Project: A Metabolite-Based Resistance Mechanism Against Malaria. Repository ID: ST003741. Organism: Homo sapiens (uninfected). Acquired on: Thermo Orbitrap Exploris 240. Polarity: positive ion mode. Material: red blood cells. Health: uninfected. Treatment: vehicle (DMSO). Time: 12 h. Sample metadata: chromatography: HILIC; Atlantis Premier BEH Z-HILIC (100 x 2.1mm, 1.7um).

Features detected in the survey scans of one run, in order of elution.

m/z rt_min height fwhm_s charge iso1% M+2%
184.985 7.23 2.8e5 15 - - -
240.180 7.23 1.2e5 32 - - -
157.133 7.23 7.2e4 58 - - -
145.170 7.23 6.1e4 39 - - -
188.128 7.24 5.1e5 7 - - -
113.107 7.24 4.2e5 43 - - -
115.123 7.26 3.1e5 26 - - -
139.123 7.26 2.9e5 4 - - -
64.016 7.26 1.9e5 5 - - -
241.148 7.26 7.6e4 16 - - -
170.117 7.27 5.5e5 8 1 12 -
194.117 7.27 5.2e5 20 - - -
190.143 7.29 9.6e4 6 - - -
144.138 7.29 7.3e4 23 - - -
84.911 7.30 3.6e5 3 - - -
102.091 7.30 1.1e5 6 - - -
130.159 7.32 3.9e5 7 - - -
64.016 7.32 2.2e5 6 - - -
166.086 7.32 8.7e4 26 - - -
393.338 7.32 6.3e4 6 - - -
163.118 7.32 6.1e4 5 - - -
86.908 7.34 5.7e5 3 - - -
184.985 7.34 2.7e5 15 - - -
83.060 7.34 2.0e5 12 - - -
210.196 7.34 7.1e4 43 - - -
225.126 7.34 6.0e4 72 - - -
184.094 7.35 4.3e5 10 - - -
174.112 7.35 4.2e5 8 - - -
162.117 7.35 3.6e5 9 1 6 5
163.118 7.35 9.6e4 8 - - -
69.045 7.35 7.7e4 33 - - -
162.103 7.37 8.1e4 6 - - -
162.108 7.38 2.9e5 9 - - -
102.128 7.38 1.6e5 52 - - -
217.104 7.38 9.4e4 28 - - -
214.143 7.40 9.2e4 9 - - -
165.058 7.40 8.6e4 9 - - -
364.342 7.40 6.8e4 18 - - -
116.107 7.40 6.0e4 61 - - -
139.123 7.41 3.3e5 17 - - -
215.139 7.41 3.1e5 6 1 12 -
72.081 7.41 2.7e5 7 - - -
182.165 7.43 1.3e5 30 - - -
189.123 7.43 1.2e5 12 - - -
131.118 7.43 1.1e5 96 - - -
117.138 7.43 8.5e4 26 - - -
305.148 7.44 5.0e5 4 1 11 38
194.117 7.44 4.6e5 8 - - -
113.107 7.44 4.1e5 11 - - -
125.938 7.44 1.5e5 9 - - -
114.091 7.44 1.1e5 58 - - -
143.154 7.44 1.0e5 32 - - -
127.935 7.44 6.5e4 8 - - -
184.181 7.46 1.7e5 39 1 16 -
246.016 7.47 4.2e5 6 - - -
122.924 7.47 1.8e5 5 - - -
248.013 7.47 1.8e5 6 - - -
162.119 7.47 1.3e5 6 - - -
189.052 7.47 1.1e5 14 - - -
202.143 7.49 3.0e5 5 1 14 -
230.151 7.49 1.4e5 6 - - -
246.108 7.49 8.8e4 6 - - -
233.078 7.50 4.0e5 9 1 9 10
102.091 7.50 2.7e5 6 - - -
323.217 7.50 1.0e5 4 - - -
315.156 7.50 7.1e4 8 - - -
612.715 7.50 6.5e4 5 - - -
266.151 7.50 6.1e4 9 - - -
140.995 7.52 3.6e5 5 - - -
190.143 7.52 3.0e5 5 1 10 -
284.029 7.52 9.4e4 5 - - -
365.157 7.52 8.6e4 32 - - -
201.065 7.52 7.1e4 4 - - -
277.104 7.54 4.9e5 11 1 12 9
188.101 7.54 3.9e5 5 - - -
321.130 7.54 1.6e5 13 1 22 -
156.042 7.54 1.1e5 11 - - -
289.141 7.54 8.9e4 9 - - -
503.334 7.54 8.5e4 26 - - -
347.182 7.54 8.1e4 12 - - -
241.162 7.54 7.3e4 6 - - -
415.281 7.54 6.4e4 14 - - -
165.054 7.55 1.4e5 7 - - -
459.307 7.55 7.1e4 29 1 30 -
302.987 7.57 8.7e4 6 - - -
409.183 7.57 6.3e4 18 - - -
257.993 7.58 4.5e5 12 - - -
163.116 7.58 2.5e5 3 - - -
264.013 7.58 1.2e5 12 - - -
60.304 7.61 1.3e5 5 - - -
190.912 7.63 1.1e5 34 - - -
300.084 7.64 3.8e5 5 - - -
124.928 7.66 1.5e5 5 - - -
338.040 7.66 1.5e5 5 - - -
425.915 7.66 1.1e5 11 - - -
276.871 7.66 9.8e4 30 - - -
448.740 7.66 9.0e4 19 - - -
259.991 7.66 8.2e4 11 - - -
422.001 7.66 6.4e4 4 - - -
230.079 7.67 5.8e5 6 1 7 10
112.895 7.67 2.3e5 17 - - -
341.954 7.67 9.0e4 12 - - -
270.855 7.67 6.7e4 34 - - -
144.102 7.69 2.5e5 5 - - -
206.880 7.69 1.6e5 11 - - -
458.752 7.69 9.7e4 6 - - -
290.864 7.69 6.7e4 11 - - -
542.703 7.69 6.5e4 8 - - -
124.920 7.69 6.0e4 7 - - -
182.057 7.70 2.5e5 6 - - -
442.795 7.70 1.9e5 22 - - -
534.699 7.70 6.8e4 14 - - -
126.921 7.72 2.2e5 12 - - -
837.593 7.72 2.0e5 9 1 76 31
69.633 7.72 1.3e5 8 - - -
632.686 7.72 8.9e4 8 - - -
360.832 7.72 8.0e4 11 - - -
166.950 7.72 7.9e4 9 - - -
104.070 7.72 7.8e4 21 - - -
444.793 7.72 7.0e4 21 - - -
122.930 7.72 6.7e4 12 - - -
878.575 7.74 6.1e5 10 1 35 91
274.873 7.74 5.1e5 27 - - -
714.649 7.74 4.8e5 9 1 16 14
378.804 7.74 4.6e5 11 - - -
60.304 7.74 4.1e5 8 - - -
798.610 7.74 3.2e5 8 1 12 20
81.988 7.74 2.1e5 15 - - -
280.818 7.74 2.1e5 14 - - -
882.571 7.74 2.1e5 7 - - -
358.834 7.74 2.0e5 27 - - -
60.526 7.74 1.7e5 8 - - -
753.632 7.74 7.5e4 9 1 71 -
752.633 7.74 7.3e4 6 - - -
69.855 7.74 6.9e4 8 - - -
78.962 7.74 6.8e4 8 - - -
880.075 7.74 6.1e4 7 1 52 -
210.882 7.75 3.8e5 12 - - -
836.594 7.75 1.5e5 7 - - -
881.574 7.75 1.2e5 9 - - -
72.712 7.75 1.2e5 11 - - -
292.836 7.75 1.0e5 11 - - -
114.893 7.75 9.6e4 14 - - -
528.754 7.75 8.0e4 24 - - -
532.701 7.75 7.3e4 10 - - -
290.836 7.77 4.6e5 10 - - -
206.879 7.77 2.0e5 12 - - -
290.861 7.77 1.7e5 11 - - -
292.834 7.77 1.5e5 10 - - -
282.816 7.77 1.0e5 22 - - -
354.816 7.77 6.2e4 28 - - -
122.928 7.78 1.6e5 8 - - -
195.122 7.80 8.2e4 18 - - -
445.292 7.81 6.7e4 17 - - -
132.102 7.83 5.5e5 17 - - -
214.084 7.83 2.6e5 7 - - -
115.123 7.84 2.4e5 5 - - -
102.127 7.84 1.4e5 6 - - -
610.717 7.84 1.2e5 19 - - -
694.679 7.84 8.8e4 12 - - -
526.756 7.86 1.7e5 29 - - -
156.042 7.86 1.3e5 30 - - -
166.086 7.86 8.4e4 26 - - -
74.094 7.86 6.7e4 5 - - -
357.240 7.86 6.6e4 26 - - -
203.139 7.86 6.0e4 6 - - -
195.123 7.87 1.4e5 6 - - -
233.078 7.89 4.4e5 20 1 9 -
190.143 7.89 1.3e5 10 1 11 -
103.039 7.89 1.0e5 8 - - -
129.138 7.89 9.6e4 31 - - -
210.089 7.89 7.1e4 21 - - -
104.107 7.89 6.5e4 33 - - -
132.102 7.90 5.3e5 58 - - -
182.057 7.90 1.5e5 15 - - -
315.156 7.90 8.2e4 21 1 16 -
426.821 7.92 6.5e4 18 - - -
616.175 7.94 1.1e5 31 1 41 -
113.107 7.95 4.4e5 13 - - -
189.052 7.95 2.0e5 20 - - -
202.143 7.95 1.2e5 14 - - -
112.095 7.95 1.0e5 34 - - -
198.064 7.95 7.3e4 27 - - -
145.170 7.95 6.6e4 30 - - -
118.086 7.97 5.3e5 7 - - -
184.985 7.97 2.3e5 12 - - -
204.220 7.97 6.1e4 30 - - -
195.123 8.00 1.9e5 7 - - -
266.151 8.00 7.7e4 29 - - -
117.138 8.01 1.1e5 30 - - -
264.844 8.01 8.5e4 24 - - -
83.060 8.03 1.7e5 22 - - -
242.158 8.06 1.2e5 26 - - -
195.123 8.08 2.0e5 5 - - -
69.045 8.08 8.4e4 34 - - -
160.181 8.08 6.6e4 28 - - -
258.899 8.09 8.9e4 25 - - -
144.138 8.09 7.0e4 31 - - -
146.117 8.11 9.2e4 25 - - -
103.123 8.11 7.2e4 29 - - -
270.085 8.12 8.8e4 7 - - -
293.063 8.15 4.4e5 6 1 10 7
260.106 8.15 1.8e5 11 1 14 -
324.077 8.15 1.7e5 8 1 15 -
194.117 8.17 4.4e5 4 - - -
166.086 8.17 7.6e4 19 - - -
214.105 8.17 5.9e4 16 - - -
198.052 8.18 8.6e4 10 - - -
219.026 8.18 6.8e4 10 - - -
344.227 8.18 6.7e4 31 - - -
118.122 8.18 6.4e4 33 - - -
217.104 8.20 1.0e5 17 - - -
306.145 8.20 7.3e4 11 - - -
185.983 8.22 2.3e5 29 - - -
368.219 8.22 2.3e5 30 - - -
100.112 8.22 1.4e5 32 - - -
231.170 8.22 7.9e4 19 - - -
225.126 8.22 6.3e4 28 - - -
214.084 8.23 3.0e5 7 1 8 10
64.016 8.23 2.1e5 26 - - -
184.180 8.25 2.3e5 30 - - -
198.110 8.25 1.7e5 7 1 9 -
306.151 8.25 1.3e5 20 - - -
143.154 8.25 1.2e5 30 - - -
89.107 8.25 6.5e4 20 - - -
178.132 8.25 6.5e4 9 - - -
184.985 8.26 2.9e5 20 1 8 41
88.075 8.26 2.6e5 30 1 5 -
259.142 8.26 6.0e4 21 - - -
176.124 8.26 6.0e4 5 - - -
240.180 8.26 6.0e4 20 - - -
72.081 8.28 3.0e5 33 - - -
194.117 8.29 5.9e5 7 - - -
75.100 8.29 4.8e5 32 - - -
113.107 8.29 4.6e5 28 - - -
115.123 8.29 4.3e5 28 1 7 -
130.159 8.29 3.7e5 32 1 11 -
239.149 8.29 2.5e5 29 1 12 -
195.123 8.29 2.4e5 18 1 11 -
182.165 8.29 2.0e5 31 1 13 -
114.091 8.29 1.7e5 30 - - -
375.321 8.29 1.5e5 4 - - -
90.091 8.29 1.2e5 39 - - -
96.922 8.29 1.0e5 5 - - -
300.201 8.29 1.0e5 30 1 21 -
156.149 8.29 9.5e4 23 - - -
256.175 8.29 9.5e4 30 - - -
70.065 8.29 8.7e4 47 - - -
97.076 8.29 8.5e4 32 - - -
228.195 8.29 7.9e4 22 - - -
210.196 8.29 7.8e4 32 - - -
284.206 8.29 6.3e4 22 - - -
160.097 8.31 3.0e5 5 1 6 -
262.128 8.31 2.9e5 4 1 14 -
168.069 8.31 1.7e5 12 - - -
188.128 8.31 1.2e5 32 - - -
157.133 8.31 1.1e5 29 - - -
122.081 8.31 1.0e5 4 - - -
204.123 8.31 1.0e5 29 - - -
74.098 8.31 8.5e4 7 - - -
116.107 8.31 8.3e4 37 - - -
261.130 8.31 8.0e4 14 - - -
170.117 8.31 7.5e4 23 - - -
273.138 8.31 6.6e4 11 - - -
129.102 8.31 6.1e4 20 - - -
709.072 8.36 5.9e5 7 1 7 -
177.043 8.36 1.6e5 7 - - -
707.074 8.36 1.3e5 7 - - -
336.053 8.36 9.9e4 7 - - -
552.059 8.36 8.0e4 6 - - -
554.056 8.36 7.0e4 6 1 53 42
289.041 8.36 5.9e4 6 - - -
717.060 8.37 5.8e5 7 1 6 40
285.047 8.37 2.6e5 7 - - -
338.050 8.37 1.9e5 7 - - -
287.044 8.37 1.7e5 7 - - -
283.049 8.37 1.6e5 7 - - -
179.040 8.37 1.6e5 7 - - -
340.047 8.37 1.5e5 7 - - -
553.058 8.37 7.7e4 6 - - -
721.054 8.37 7.3e4 7 - - -
342.044 8.37 6.0e4 7 - - -
80.948 8.40 3.1e5 3 - - -
82.945 8.42 4.3e5 3 - - -
718.021 8.42 1.9e5 3 - - -
716.024 8.42 1.5e5 3 - - -
720.018 8.42 1.5e5 3 - - -
290.002 8.42 8.6e4 3 - - -
722.015 8.42 8.3e4 3 - - -
714.027 8.42 7.7e4 3 - - -
203.052 8.42 6.4e4 3 - - -
343.005 8.42 6.3e4 3 - - -
288.005 8.42 5.9e4 3 - - -
90.976 8.43 6.3e5 4 - - -
312.782 8.45 5.1e5 4 - - -
256.820 8.45 4.4e5 5 - - -
254.823 8.45 3.0e5 4 - - -
200.859 8.45 2.6e5 5 - - -
372.737 8.45 2.5e5 4 - - -
258.817 8.45 2.2e5 4 - - -
370.740 8.45 1.3e5 4 - - -
96.922 8.45 1.2e5 6 - - -
316.776 8.46 6.1e5 5 - - -
322.811 8.46 5.7e5 4 - - -
430.696 8.46 4.6e5 3 - - -
432.693 8.46 4.6e5 3 - - -
138.906 8.46 4.5e5 5 - - -
440.725 8.46 3.2e5 4 - - -
326.805 8.46 3.1e5 4 - - -
140.903 8.46 3.0e5 5 - - -
434.690 8.46 2.6e5 3 - - -
72.081 8.46 2.5e5 5 - - -
490.651 8.46 2.3e5 3 - - -
488.654 8.46 2.2e5 3 - - -
374.734 8.46 1.9e5 4 - - -
428.699 8.46 1.9e5 3 - - -
318.773 8.46 1.8e5 4 - - -
393.209 8.46 5.9e4 11 - - -
460.782 8.48 4.6e5 4 - - -
458.785 8.48 4.4e5 4 - - -
528.769 8.48 4.2e5 3 - - -
390.798 8.48 4.0e5 4 - - -
526.772 8.48 3.3e5 4 - - -
404.821 8.48 3.3e5 4 - - -
596.756 8.48 2.9e5 3 - - -
462.779 8.48 2.8e5 4 - - -
264.852 8.48 2.7e5 4 - - -
394.792 8.48 2.6e5 4 - - -
336.833 8.48 2.5e5 4 - - -
150.932 8.48 2.2e5 7 - - -
664.744 8.48 2.1e5 4 - - -
472.808 8.48 2.1e5 4 - - -
266.849 8.48 2.1e5 4 - - -
210.888 8.48 1.9e5 6 - - -
594.760 8.48 1.8e5 4 - - -
654.715 8.48 1.7e5 3 - - -
121.974 8.48 1.4e5 6 - - -
129.138 8.48 1.2e5 3 - - -
232.896 8.48 9.3e4 7 - - -
278.875 8.48 8.6e4 6 - - -
349.183 8.48 8.6e4 11 - - -
195.110 8.48 6.8e4 13 - - -
182.079 8.48 6.5e4 5 - - -
262.134 8.48 6.0e4 15 - - -
538.798 8.49 5.2e5 4 - - -
536.801 8.49 4.4e5 4 - - -
315.096 8.49 4.3e5 3 - - -
604.788 8.49 3.7e5 4 - - -
606.785 8.49 3.6e5 4 - - -
105.042 8.49 2.8e5 10 - - -
674.773 8.49 2.7e5 5 - - -
672.776 8.49 2.6e5 4 - - -
346.862 8.49 2.2e5 5 - - -
740.763 8.49 2.0e5 3 - - -
132.003 8.49 2.0e5 7 - - -
414.850 8.49 1.9e5 5 - - -
352.245 8.49 1.4e5 4 - - -
540.795 8.49 1.3e5 4 - - -
550.824 8.49 1.1e5 5 - - -
608.782 8.49 9.9e4 5 - - -
429.318 8.49 8.1e4 11 - - -
808.751 8.49 7.9e4 4 - - -
487.360 8.49 7.1e4 8 - - -
389.250 8.49 6.8e4 17 - - -
876.737 8.49 6.7e4 6 - - -
393.297 8.49 6.6e4 4 - - -
531.385 8.49 6.2e4 9 - - -
140.068 8.49 6.0e4 11 - - -
682.804 8.51 5.5e5 6 1 7 58
750.792 8.51 3.1e5 5 - - -
752.789 8.51 2.4e5 5 - - -
818.779 8.51 1.9e5 6 - - -
820.776 8.51 1.2e5 5 - - -
886.766 8.51 1.1e5 6 - - -
482.836 8.51 1.1e5 6 - - -
65.013 8.51 8.7e4 7 - - -
888.763 8.51 7.5e4 5 - - -
760.820 8.52 5.9e5 7 1 17 34
91.980 8.52 3.6e5 7 - - -
828.808 8.52 3.5e5 7 - - -
135.003 8.52 9.5e4 7 - - -
82.026 8.52 8.5e4 9 - - -
765.835 8.52 6.5e4 6 - - -
61.874 8.52 6.5e4 5 - - -
90.978 8.54 2.0e5 7 - - -
305.156 8.54 1.6e5 15 - - -
146.081 8.54 1.4e5 87 - - -
62.988 8.54 1.1e5 6 - - -
830.805 8.54 1.1e5 7 - - -
90.979 8.54 1.0e5 8 - - -
166.086 8.54 5.9e4 7 - - -
838.836 8.56 3.8e5 6 1 18 -
242.925 8.56 2.8e5 21 - - -
226.961 8.56 1.7e5 7 - - -
872.830 8.56 9.7e4 5 - - -
833.822 8.56 9.4e4 6 - - -
867.816 8.56 8.9e4 5 - - -
443.333 8.56 8.9e4 11 - - -
310.912 8.56 7.2e4 19 - - -
399.307 8.56 6.9e4 13 - - -
